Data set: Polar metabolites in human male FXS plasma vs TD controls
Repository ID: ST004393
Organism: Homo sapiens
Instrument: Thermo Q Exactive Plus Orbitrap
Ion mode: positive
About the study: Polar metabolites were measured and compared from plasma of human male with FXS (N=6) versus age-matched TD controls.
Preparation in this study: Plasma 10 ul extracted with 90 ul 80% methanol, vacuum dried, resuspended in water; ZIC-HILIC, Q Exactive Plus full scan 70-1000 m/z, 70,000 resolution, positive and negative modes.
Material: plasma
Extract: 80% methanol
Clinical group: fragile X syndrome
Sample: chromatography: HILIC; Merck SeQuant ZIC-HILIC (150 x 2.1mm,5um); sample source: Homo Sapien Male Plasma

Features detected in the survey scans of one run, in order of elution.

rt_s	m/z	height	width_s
752	282.202	1.3e5	122
752	363.046	1.2e5	20
752	915.784	1.1e5	12
752	209.074	9.7e4	23
752	118.134	8.6e4	123
752	148.110	8.6e4	12
752	186.196	7.2e4	77
752	173.128	6.8e4	29
752	94.065	6.6e4	33
752	316.190	6.5e4	51
752	134.118	5.4e4	17
752	82.066	5.4e4	19
752	136.087	5.4e4	36
754	268.186	3.9e5	45
754	210.108	1.4e5	22
754	869.896	1.1e5	10
754	337.169	6.2e4	12
754	118.123	6.2e4	48
755	915.892	1.4e5	12
755	191.186	1.4e5	119
755	966.717	1.2e5	17
755	358.200	9.1e4	12
755	959.381	6.8e4	13
755	239.106	6.3e4	9
757	966.440	1.8e5	14
757	250.176	8.4e4	41
757	174.124	6.1e4	9
757	246.181	5.4e4	10
758	146.165	1.7e5	120
758	252.191	1.1e5	127
758	119.086	8.4e4	35
758	89.073	5.8e4	59
758	139.106	5.1e4	14
760	137.071	3.4e5	30
760	915.840	9.8e4	32
760	142.086	5.2e4	23
763	230.150	7.1e4	27
764	165.102	5.8e4	54
764	154.086	5.8e4	25
764	126.091	5.7e4	43
764	124.052	5.2e4	16
765	966.328	1.5e5	30
765	908.942	1.2e5	14
765	179.154	6.6e4	25
767	75.056	4.4e4	9
768	966.495	1.7e5	13
768	105.106	6.0e4	14
768	140.070	5.5e4	19
770	915.679	1.1e5	26
770	239.106	6.4e4	17
770	118.091	5.8e4	14
770	221.017	5.0e4	12
773	966.273	1.3e5	6
773	915.785	1.3e5	10
773	915.733	1.2e5	26
774	780.964	1.5e5	14
774	134.081	6.2e4	122
776	959.327	1.2e5	13
776	119.086	8.9e4	13
776	239.160	7.2e4	55
776	107.061	6.5e4	136
777	870.098	1.7e5	12
777	175.108	6.5e4	27
777	183.113	4.5e4	17
778	118.091	6.3e4	7
778	230.140	5.0e4	32
780	175.127	1.6e5	20
780	219.083	9.1e4	17
780	238.114	7.9e4	16
780	131.082	5.3e4	130
780	140.082	4.9e4	61
781	292.186	1.5e5	59
781	966.662	1.5e5	16
781	915.889	6.7e4	12
781	138.066	4.9e4	81
781	114.078	4.7e4	16
783	158.092	3.1e5	20
783	176.116	2.9e5	20
783	219.109	2.2e5	20
783	197.101	1.9e5	19
783	180.135	6.5e4	23
783	254.092	5.0e4	9
784	966.384	1.5e5	17
784	119.085	8.1e4	12
784	79.042	6.5e4	185
784	388.341	5.7e4	129
784	157.108	5.5e4	16
786	174.160	7.2e4	61
786	111.044	6.3e4	158
786	239.149	4.9e4	62
787	175.112	1.2e5	23
787	94.065	5.2e4	10
789	124.041	1.7e5	51
789	386.206	7.8e4	22
789	127.050	4.8e4	28
789	165.113	4.6e4	36
789	180.044	4.5e4	49
790	130.097	2.7e5	27
790	118.091	5.5e4	14
791	147.076	6.9e4	126
791	218.984	6.6e4	109
791	131.129	5.8e4	22
791	229.118	3.6e4	14
793	161.165	6.0e4	35
793	230.150	4.9e4	36
793	270.109	4.9e4	35
793	157.028	4.7e4	29
793	229.166	4.7e4	22
794	126.103	2.7e5	15
794	199.108	5.1e4	67
794	173.092	4.2e4	29
794	202.107	3.7e4	22
794	122.086	3.5e4	13
796	313.175	3.6e4	19
797	206.025	4.1e4	17
797	101.060	3.7e4	26
799	112.095	5.4e4	67
799	189.160	3.5e4	12
799	101.116	3.5e4	9
802	197.008	3.5e4	20
802	200.058	3.4e4	19
802	180.102	3.3e4	20
803	119.040	4.7e4	26
803	966.383	4.1e4	13
805	73.077	3.7e4	13
806	120.066	5.1e4	26
806	233.967	4.2e4	15
806	112.040	2.8e4	13
807	105.045	5.0e4	23
807	278.995	4.6e4	59
807	156.102	3.9e4	10
807	170.081	3.9e4	23
807	155.982	3.8e4	26
807	151.061	3.7e4	26
807	278.247	3.4e4	7
807	268.088	2.9e4	10
809	203.006	7.6e4	154
809	915.575	6.2e4	15
809	140.070	5.1e4	13
809	172.133	4.0e4	15
812	161.096	5.3e4	51
812	272.185	4.6e4	26
812	100.025	4.1e4	25
812	121.076	4.0e4	20
812	217.950	3.4e4	13
813	136.087	6.1e4	97
813	91.095	5.3e4	28
813	187.144	4.9e4	19
813	123.092	4.8e4	35
813	122.077	3.3e4	7
815	156.991	6.3e4	46
815	138.091	4.9e4	45
816	190.138	5.2e4	20
816	119.060	5.2e4	112
816	105.074	5.0e4	33
816	148.108	4.5e4	25
816	195.134	3.7e4	25
816	182.092	3.7e4	30
818	136.076	4.0e4	36
818	168.113	3.9e4	38
819	168.065	4.7e4	32
819	230.140	4.0e4	20
819	122.086	3.9e4	13
820	74.099	5.5e4	9
820	869.945	3.9e4	12
823	162.112	1.0e5	48
823	239.106	8.4e4	77
823	156.042	8.2e4	106
823	870.049	5.4e4	14
825	124.052	6.2e4	61
825	166.064	5.7e4	116
825	101.071	5.6e4	151
825	169.133	5.0e4	46
825	128.107	4.5e4	23
825	202.107	4.5e4	16
825	75.056	4.2e4	36
825	101.116	3.9e4	22
825	188.092	3.7e4	38
825	112.112	3.3e4	13
826	274.092	6.7e4	100
826	141.121	5.8e4	36
826	120.081	4.3e4	46
828	966.664	5.0e4	13
828	122.077	3.6e4	10
829	83.086	4.1e4	45
829	126.066	3.5e4	12
831	915.733	7.6e4	17
832	250.176	5.9e4	59
832	119.040	4.7e4	13
832	120.091	4.6e4	10
832	197.008	4.1e4	19
834	168.138	3.4e4	10
835	118.083	5.4e4	19
835	225.144	5.2e4	58
835	487.890	4.1e4	38
836	119.086	9.2e4	54
836	161.165	5.9e4	62
836	908.941	5.8e4	9
836	133.079	4.7e4	55
836	174.001	3.3e4	13
